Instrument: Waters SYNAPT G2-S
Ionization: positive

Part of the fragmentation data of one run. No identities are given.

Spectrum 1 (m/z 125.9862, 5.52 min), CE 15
{125.0814, 100}

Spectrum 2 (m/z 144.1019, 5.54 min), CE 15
{143.0357, 74}|{144.3666, 100}

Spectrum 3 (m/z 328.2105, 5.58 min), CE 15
{116.0602, 25}|{143.0608, 46}|{157.0965, 33}|{174.0361, 27}|{185.1558, 26}|{197.9809, 56}|{209.8731, 100}|{227.8814, 32}|{250.8378, 25}|{283.0588, 45}

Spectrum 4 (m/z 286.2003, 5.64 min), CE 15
{163.0785, 72}|{168.0197, 72}|{190.7992, 78}|{217.7944, 65}|{219.0296, 63}|{226.1690, 100}|{226.2746, 65}|{258.0250, 83}|{259.1866, 85}|{286.1979, 77}

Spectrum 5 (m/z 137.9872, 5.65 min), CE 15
{100.9568, 61}|{120.0779, 100}

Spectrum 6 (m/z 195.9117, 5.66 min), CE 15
{120.9562, 60}|{146.1672, 67}|{158.2012, 100}|{160.0083, 60}|{181.1107, 63}

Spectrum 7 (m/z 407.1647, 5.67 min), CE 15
{109.9825, 59}|{133.1038, 100}|{195.0841, 62}|{196.1795, 48}|{231.1327, 49}|{235.0600, 70}|{235.1453, 78}|{302.1530, 54}|{333.0470, 48}|{349.1040, 57}

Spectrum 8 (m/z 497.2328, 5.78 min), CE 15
{119.0839, 74}|{132.0885, 77}|{147.9972, 93}|{225.7547, 100}|{248.8182, 67}|{273.1515, 75}|{312.9341, 77}|{321.1433, 74}|{321.2075, 91}|{323.1769, 91}

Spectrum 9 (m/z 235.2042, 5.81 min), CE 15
{123.0104, 49}|{129.0631, 66}|{132.9023, 44}|{133.1014, 73}|{149.9064, 46}|{150.9116, 46}|{154.0663, 71}|{168.9157, 66}|{179.0696, 66}|{223.8283, 100}

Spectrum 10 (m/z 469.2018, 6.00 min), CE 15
{123.0468, 2}|{137.0953, 11}|{165.0903, 100}|{166.0932, 6}|{243.1375, 3}|{261.1479, 6}|{279.1534, 4}|{375.1925, 2}|{416.2394, 3}

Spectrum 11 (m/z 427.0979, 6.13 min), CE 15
{117.0714, 54}|{145.0994, 62}|{200.0273, 51}|{213.9701, 55}|{231.1369, 53}|{231.1788, 51}|{255.1589, 53}|{294.1200, 60}|{396.2834, 50}|{427.0991, 100}

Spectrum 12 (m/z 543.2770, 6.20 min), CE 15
{245.1387, 5}|{271.2068, 6}|{299.2313, 6}|{315.0629, 5}|{315.1903, 5}|{353.2086, 7}|{367.1845, 7}|{368.1810, 5}|{503.2575, 100}|{504.2624, 26}

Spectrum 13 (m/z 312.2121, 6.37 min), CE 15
{110.9550, 10}|{119.0857, 12}|{123.1051, 13}|{123.1150, 17}|{133.1011, 14}|{144.1031, 9}|{150.0931, 12}|{151.1108, 10}|{255.2140, 15}|{312.2151, 100}

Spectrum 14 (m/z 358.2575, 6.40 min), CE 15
{173.9692, 15}|{176.1145, 21}|{204.0294, 18}|{218.0255, 16}|{247.1705, 16}|{257.0448, 28}|{272.1002, 19}|{281.0478, 14}|{329.0637, 100}|{330.0694, 30}

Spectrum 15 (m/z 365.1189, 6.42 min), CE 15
{111.0808, 61}|{130.0857, 69}|{133.0589, 49}|{162.0974, 75}|{192.9850, 90}|{216.0238, 56}|{226.1308, 85}|{247.0751, 100}|{251.1247, 61}|{287.1178, 44}

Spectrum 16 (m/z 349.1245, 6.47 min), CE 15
{147.1148, 98}|{167.0840, 76}|{171.0826, 78}|{181.0110, 100}|{190.0314, 80}|{191.1031, 78}|{192.0469, 91}|{192.0956, 80}|{201.1243, 93}|{239.1800, 91}

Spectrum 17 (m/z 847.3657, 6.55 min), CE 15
{171.1402, 42}|{192.9945, 30}|{286.6935, 26}|{375.1792, 34}|{449.3935, 36}|{489.2162, 25}|{503.1677, 57}|{602.1603, 30}|{703.0305, 29}|{767.0680, 100}

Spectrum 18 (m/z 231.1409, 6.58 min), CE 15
{104.9692, 55}|{107.0857, 72}|{107.8479, 55}|{117.0692, 86}|{133.1290, 60}|{142.0782, 92}|{161.9289, 65}|{185.1114, 55}|{219.1106, 100}|{222.9117, 55}

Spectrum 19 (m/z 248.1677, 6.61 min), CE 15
{111.0443, 27}|{115.0525, 28}|{149.0416, 28}|{149.9053, 100}|{151.9208, 48}|{161.0936, 24}|{166.9189, 24}|{190.1346, 25}|{195.1151, 25}|{232.1178, 43}

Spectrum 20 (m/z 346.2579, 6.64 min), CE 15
{109.0838, 23}|{128.0646, 18}|{145.0619, 22}|{159.0771, 16}|{159.9134, 14}|{175.0796, 17}|{203.1392, 21}|{275.2621, 19}|{289.0484, 14}|{346.2603, 100}

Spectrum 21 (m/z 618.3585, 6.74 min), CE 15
{123.1196, 13}|{244.0761, 15}|{313.1317, 15}|{343.9941, 15}|{410.2486, 19}|{444.2377, 17}|{458.2626, 14}|{476.4246, 14}|{583.8979, 13}|{618.3541, 100}

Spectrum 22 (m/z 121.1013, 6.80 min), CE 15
{107.0614, 100}

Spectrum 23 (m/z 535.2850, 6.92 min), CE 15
{271.1172, 3}|{271.1790, 3}|{359.2542, 100}|{359.3307, 3}|{360.2581, 20}|{361.2592, 6}|{420.9715, 2}|{441.1487, 3}|{519.2522, 3}|{535.2869, 33}

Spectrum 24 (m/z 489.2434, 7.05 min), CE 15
{159.1180, 37}|{160.1193, 34}|{173.9848, 33}|{199.0180, 35}|{213.9808, 35}|{213.9852, 36}|{304.7997, 32}|{314.2164, 40}|{472.5515, 26}|{489.2401, 100}

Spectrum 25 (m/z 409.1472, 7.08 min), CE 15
{131.0695, 58}|{176.1371, 64}|{183.0559, 72}|{205.1570, 60}|{232.9827, 58}|{291.2143, 100}|{326.0462, 72}|{364.1929, 66}|{371.1637, 76}|{395.2912, 68}

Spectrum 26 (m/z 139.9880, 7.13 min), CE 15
{110.0446, 100}|{121.0405, 84}

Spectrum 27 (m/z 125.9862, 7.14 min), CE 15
{102.0443, 100}

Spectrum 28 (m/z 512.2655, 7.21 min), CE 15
{123.0772, 6}|{123.1177, 5}|{148.9879, 4}|{161.1367, 5}|{201.1618, 5}|{203.1772, 6}|{285.2546, 5}|{285.2623, 4}|{337.2346, 100}|{338.2382, 15}

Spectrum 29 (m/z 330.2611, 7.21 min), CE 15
{123.1199, 100}|{132.9043, 40}|{144.0962, 44}|{145.0869, 46}|{146.0678, 73}|{149.9071, 46}|{230.1040, 67}|{247.8876, 44}|{249.8324, 94}|{273.1674, 73}

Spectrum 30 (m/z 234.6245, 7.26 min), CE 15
{106.0757, 92}|{138.8854, 30}|{190.0648, 100}|{206.8204, 56}

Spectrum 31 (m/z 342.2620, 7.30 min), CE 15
{191.0848, 73}|{204.9741, 73}|{226.2176, 61}|{240.2334, 57}|{241.2354, 53}|{248.0309, 55}|{248.8510, 82}|{295.6805, 61}|{324.3687, 55}|{339.7943, 100}

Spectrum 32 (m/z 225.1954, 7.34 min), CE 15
{100.9584, 54}|{101.9638, 81}|{103.0521, 92}|{114.0891, 62}|{119.0840, 65}|{129.0695, 85}|{147.0150, 100}|{149.0986, 69}|{164.9832, 81}|{201.1181, 73}

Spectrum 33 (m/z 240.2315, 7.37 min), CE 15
{101.9399, 14}|{129.0974, 12}|{171.1513, 31}|{178.0755, 11}|{213.0232, 19}|{214.9111, 11}|{226.2311, 14}|{230.9002, 11}|{236.2659, 12}|{240.2293, 100}

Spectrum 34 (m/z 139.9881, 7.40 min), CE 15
{104.0335, 100}

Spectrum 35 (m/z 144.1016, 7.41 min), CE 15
{106.0622, 69}|{128.0648, 100}|{129.0333, 76}

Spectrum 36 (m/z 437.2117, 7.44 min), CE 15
{145.1028, 17}|{265.2140, 17}|{280.9414, 16}|{288.2872, 17}|{316.7932, 100}|{316.8863, 17}|{335.3299, 12}|{393.7925, 12}|{396.0729, 23}|{399.1970, 16}

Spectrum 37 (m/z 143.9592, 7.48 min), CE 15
{128.0621, 100}

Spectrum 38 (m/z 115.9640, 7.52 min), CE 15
{111.6634, 93}|{111.7833, 100}

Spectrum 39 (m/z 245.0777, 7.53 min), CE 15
{117.9672, 100}|{130.0742, 52}|{177.1452, 42}|{208.0989, 67}|{209.0724, 51}|{226.2548, 64}

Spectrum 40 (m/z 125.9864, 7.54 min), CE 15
{100.7631, 71}|{105.0519, 100}

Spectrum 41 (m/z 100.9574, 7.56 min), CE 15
{101.0629, 100}

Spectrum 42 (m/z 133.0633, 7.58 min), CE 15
{117.9620, 100}

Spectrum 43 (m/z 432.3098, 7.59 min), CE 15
{119.0840, 100}|{149.0255, 87}|{215.0363, 61}|{220.8973, 47}|{224.2180, 58}|{290.9767, 66}|{292.1251, 76}|{304.7157, 87}|{319.2016, 55}|{395.6678, 66}

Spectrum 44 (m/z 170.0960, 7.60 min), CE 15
{141.5229, 100}

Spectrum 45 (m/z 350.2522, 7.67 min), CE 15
{105.0697, 62}|{115.0908, 33}|{133.1080, 53}|{134.0953, 100}|{182.0237, 64}|{232.8373, 33}|{292.1929, 33}

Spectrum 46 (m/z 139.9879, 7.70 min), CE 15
{100.9596, 100}

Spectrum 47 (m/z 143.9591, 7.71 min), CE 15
{103.0566, 72}|{136.1445, 64}|{139.4180, 100}

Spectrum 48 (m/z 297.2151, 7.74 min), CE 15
{140.9174, 71}|{171.8548, 49}|{228.0958, 80}|{263.0205, 59}|{271.1690, 58}|{275.8783, 73}|{280.7556, 100}|{283.2407, 48}|{283.2733, 54}|{288.9077, 51}

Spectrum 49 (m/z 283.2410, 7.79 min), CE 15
{112.0783, 100}|{115.9632, 63}|{127.0738, 60}|{143.0746, 43}|{159.8719, 77}|{169.0983, 54}|{172.8619, 57}|{190.0832, 100}|{212.0880, 66}|{229.1555, 51}

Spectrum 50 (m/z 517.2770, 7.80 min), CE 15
{133.0664, 37}|{161.1366, 34}|{165.1528, 32}|{309.1362, 38}|{321.0715, 34}|{371.8632, 100}|{424.7818, 32}

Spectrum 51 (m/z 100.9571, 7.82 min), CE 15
{100.0373, 100}|{100.1049, 88}|{100.6731, 92}

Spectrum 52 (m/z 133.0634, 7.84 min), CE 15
{100.9590, 100}|{120.9549, 51}|{128.9590, 61}

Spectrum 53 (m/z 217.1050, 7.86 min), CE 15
{157.0500, 100}|{159.1129, 50}|{189.0896, 42}

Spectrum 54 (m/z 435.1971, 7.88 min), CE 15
{103.0545, 53}|{157.9474, 86}|{181.0100, 65}|{194.1163, 71}|{293.3646, 59}|{343.8207, 96}|{347.4156, 65}|{371.7115, 100}|{412.7650, 63}|{432.3442, 84}

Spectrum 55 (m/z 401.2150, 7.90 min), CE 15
{101.0604, 21}|{201.1115, 100}|{247.2090, 13}|{262.0187, 15}|{305.3627, 15}|{312.8651, 13}|{375.4366, 13}|{377.9905, 13}|{388.8673, 13}|{401.2137, 21}

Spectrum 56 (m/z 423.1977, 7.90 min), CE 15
{150.0587, 6}|{166.9058, 5}|{185.9120, 5}|{250.1473, 9}|{270.3153, 5}|{304.7132, 8}|{335.2038, 4}|{366.0736, 4}|{379.2064, 5}|{423.1965, 100}

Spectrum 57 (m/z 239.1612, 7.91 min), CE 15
{157.0999, 60}|{204.7581, 65}|{212.0477, 86}|{220.8059, 65}|{225.0702, 49}|{225.0758, 100}

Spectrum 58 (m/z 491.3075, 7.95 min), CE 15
{233.0578, 62}|{288.9220, 100}|{310.1982, 71}|{410.1315, 92}

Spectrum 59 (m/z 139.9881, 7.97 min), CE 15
{109.8450, 30}|{112.1123, 24}|{114.0683, 100}|{115.8697, 35}|{122.9489, 22}|{132.9596, 65}

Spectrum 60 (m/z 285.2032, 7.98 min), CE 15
{123.0659, 37}|{170.1099, 37}|{173.0782, 100}|{174.8678, 32}|{177.8618, 65}|{182.1816, 52}|{185.1385, 32}|{195.1920, 25}|{248.1605, 32}|{250.8165, 37}

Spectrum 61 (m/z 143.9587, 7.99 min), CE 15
{103.9583, 45}|{124.5645, 100}

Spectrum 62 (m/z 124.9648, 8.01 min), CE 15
{106.7080, 100}|{117.0822, 100}

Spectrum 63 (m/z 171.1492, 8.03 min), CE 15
{101.8823, 75}|{119.8795, 44}|{120.0060, 96}|{130.0359, 50}|{132.9115, 42}|{133.0620, 58}|{140.8166, 50}|{152.8917, 48}|{165.0642, 100}|{165.8346, 79}

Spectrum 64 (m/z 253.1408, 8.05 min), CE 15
{140.0924, 66}|{145.0751, 100}|{145.1057, 47}|{158.0094, 50}|{169.0601, 47}|{184.1225, 47}|{203.0709, 47}

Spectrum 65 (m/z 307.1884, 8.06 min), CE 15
{110.0410, 23}|{156.8860, 47}|{160.9877, 25}|{163.1094, 33}|{179.0857, 30}|{184.8846, 100}|{191.0672, 23}|{263.1404, 25}

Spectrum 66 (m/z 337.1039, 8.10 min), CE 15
{119.0810, 68}|{119.0865, 77}|{140.1461, 73}|{155.0868, 97}|{164.8706, 69}|{167.8605, 73}|{171.1136, 100}|{194.9791, 79}|{213.8542, 76}|{254.1017, 73}

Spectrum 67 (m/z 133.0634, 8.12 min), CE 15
{100.9573, 100}|{117.9586, 70}|{118.9684, 96}

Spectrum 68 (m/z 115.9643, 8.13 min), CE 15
{115.0557, 100}

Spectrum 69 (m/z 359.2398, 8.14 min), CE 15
{109.8911, 8}|{122.0814, 7}|{141.8477, 6}|{154.9254, 7}|{170.0065, 7}|{205.0446, 7}|{269.2929, 9}|{332.1483, 6}|{339.8654, 5}|{359.2407, 100}

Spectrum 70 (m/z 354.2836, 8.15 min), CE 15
{103.0766, 70}|{120.8844, 63}|{142.1876, 68}|{158.0296, 84}|{181.1719, 84}|{229.8625, 97}|{259.7378, 61}|{299.0980, 71}|{330.2363, 55}|{335.3356, 100}

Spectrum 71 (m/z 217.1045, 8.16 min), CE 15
{175.1250, 100}|{179.0406, 71}

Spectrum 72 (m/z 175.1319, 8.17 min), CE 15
{132.0549, 93}|{133.0626, 100}

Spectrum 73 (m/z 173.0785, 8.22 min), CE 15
{111.0203, 83}|{118.0661, 38}|{127.9757, 64}|{132.1327, 43}|{133.0468, 42}|{145.0556, 45}|{146.8960, 36}|{154.9029, 100}|{159.9334, 47}|{162.9066, 53}

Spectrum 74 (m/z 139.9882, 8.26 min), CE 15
{107.0807, 97}|{107.1126, 50}|{109.9357, 50}|{119.8522, 50}|{126.9971, 58}|{127.0513, 50}|{129.9577, 90}|{130.9275, 68}|{133.1080, 58}|{136.1472, 100}

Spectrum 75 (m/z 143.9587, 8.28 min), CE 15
{144.1016, 100}

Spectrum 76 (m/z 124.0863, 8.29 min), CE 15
{124.0892, 100}

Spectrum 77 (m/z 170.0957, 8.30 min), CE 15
{106.8468, 100}

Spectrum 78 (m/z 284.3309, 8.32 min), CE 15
{113.8472, 9}|{133.0504, 7}|{140.0855, 7}|{142.8530, 9}|{150.1739, 9}|{184.0686, 11}|{218.0273, 11}|{239.1617, 8}|{276.8109, 9}|{284.3312, 100}

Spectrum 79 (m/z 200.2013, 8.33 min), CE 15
{119.8769, 56}|{129.0681, 46}|{173.0802, 100}|{194.0257, 68}|{200.2033, 73}

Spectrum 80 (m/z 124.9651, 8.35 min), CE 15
{124.0915, 100}

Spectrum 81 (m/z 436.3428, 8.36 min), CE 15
{118.0636, 46}|{147.0511, 48}|{213.0698, 46}|{246.8719, 40}|{263.7839, 60}|{301.1857, 100}|{344.3057, 52}|{353.2003, 38}|{391.6566, 64}|{436.3418, 64}

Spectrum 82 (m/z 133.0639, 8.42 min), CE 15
{117.9553, 28}|{126.9610, 100}

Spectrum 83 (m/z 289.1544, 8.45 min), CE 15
{106.0665, 32}|{141.0718, 33}|{187.1483, 47}|{197.1164, 45}|{204.9591, 100}|{218.1706, 19}|{218.2271, 36}|{268.8204, 22}|{284.2167, 21}

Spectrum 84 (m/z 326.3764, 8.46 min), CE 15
{174.8625, 94}|{185.9535, 49}|{192.8756, 73}|{194.8645, 56}|{209.0889, 44}|{217.8819, 49}|{226.8922, 86}|{281.2464, 45}|{326.3718, 100}|{326.3784, 51}

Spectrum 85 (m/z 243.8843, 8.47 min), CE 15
{107.9654, 56}|{124.0841, 53}|{154.0704, 100}|{174.1384, 82}|{177.9192, 42}

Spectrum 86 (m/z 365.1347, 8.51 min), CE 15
{152.8891, 71}|{158.0960, 68}|{171.9910, 87}|{180.0048, 71}|{185.0221, 100}|{225.2399, 74}|{283.3231, 55}|{300.7188, 65}|{301.3294, 77}|{365.1371, 58}

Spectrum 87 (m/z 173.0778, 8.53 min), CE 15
{105.0472, 47}|{132.0561, 69}|{134.0616, 40}|{144.0795, 100}|{155.0015, 31}|{159.0625, 40}|{166.1160, 46}

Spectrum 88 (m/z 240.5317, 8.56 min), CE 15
{130.0511, 58}|{152.9932, 100}|{185.1082, 85}

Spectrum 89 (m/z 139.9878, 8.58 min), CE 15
{103.9572, 72}|{103.9721, 59}|{104.0651, 100}|{107.8682, 56}|{121.8449, 62}|{129.1370, 62}|{129.1687, 44}

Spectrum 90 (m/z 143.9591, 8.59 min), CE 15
{105.9535, 72}|{127.9689, 100}

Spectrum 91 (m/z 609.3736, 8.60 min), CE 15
{106.0733, 68}|{223.0491, 75}|{284.2658, 75}|{353.7963, 100}|{431.3341, 75}|{433.1600, 86}|{474.1645, 100}|{476.8295, 71}|{578.2982, 100}|{582.3457, 96}

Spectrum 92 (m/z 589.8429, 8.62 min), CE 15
{101.0430, 56}|{121.0627, 65}|{299.1390, 100}|{328.1415, 35}|{359.0728, 40}|{368.6827, 31}|{401.1479, 31}|{407.2037, 42}|{451.9115, 31}|{527.8228, 39}

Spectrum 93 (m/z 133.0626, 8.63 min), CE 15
{100.9562, 70}|{102.9567, 45}|{105.0062, 100}|{114.9672, 45}|{127.1620, 55}|{127.8296, 54}|{130.1456, 48}

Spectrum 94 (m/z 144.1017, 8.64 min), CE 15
{109.1227, 37}|{110.6714, 21}|{114.6214, 41}|{132.0808, 71}|{144.0994, 100}

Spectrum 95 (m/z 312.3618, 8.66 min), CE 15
{210.7740, 42}|{256.1323, 34}|{269.2632, 31}|{269.9535, 100}|{300.2264, 35}

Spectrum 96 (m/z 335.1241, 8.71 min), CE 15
{134.8698, 27}|{141.9889, 24}|{174.0880, 28}|{178.9765, 20}|{202.1213, 40}|{253.1443, 32}|{335.1233, 100}

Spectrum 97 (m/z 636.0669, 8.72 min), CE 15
{112.0437, 45}|{143.0879, 38}|{177.1081, 64}|{281.1765, 43}|{315.1730, 71}|{481.2578, 71}|{485.2888, 57}|{496.2549, 40}|{525.7515, 69}|{615.3348, 100}

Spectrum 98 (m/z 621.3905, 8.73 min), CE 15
{180.0585, 85}|{239.1524, 67}|{244.1565, 70}|{329.8947, 83}|{369.0416, 100}|{451.2318, 75}|{495.2573, 58}|{501.2382, 92}|{539.2770, 58}|{573.3413, 98}

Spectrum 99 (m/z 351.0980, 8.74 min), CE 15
{139.0309, 88}|{160.0390, 88}|{185.8911, 79}|{221.8868, 100}|{262.1491, 92}|{295.1396, 88}

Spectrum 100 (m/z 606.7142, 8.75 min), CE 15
{228.9250, 39}|{238.1582, 20}|{291.2300, 30}|{495.2573, 25}|{495.4548, 27}|{521.1428, 21}|{561.6348, 20}|{583.3123, 41}|{592.3261, 100}
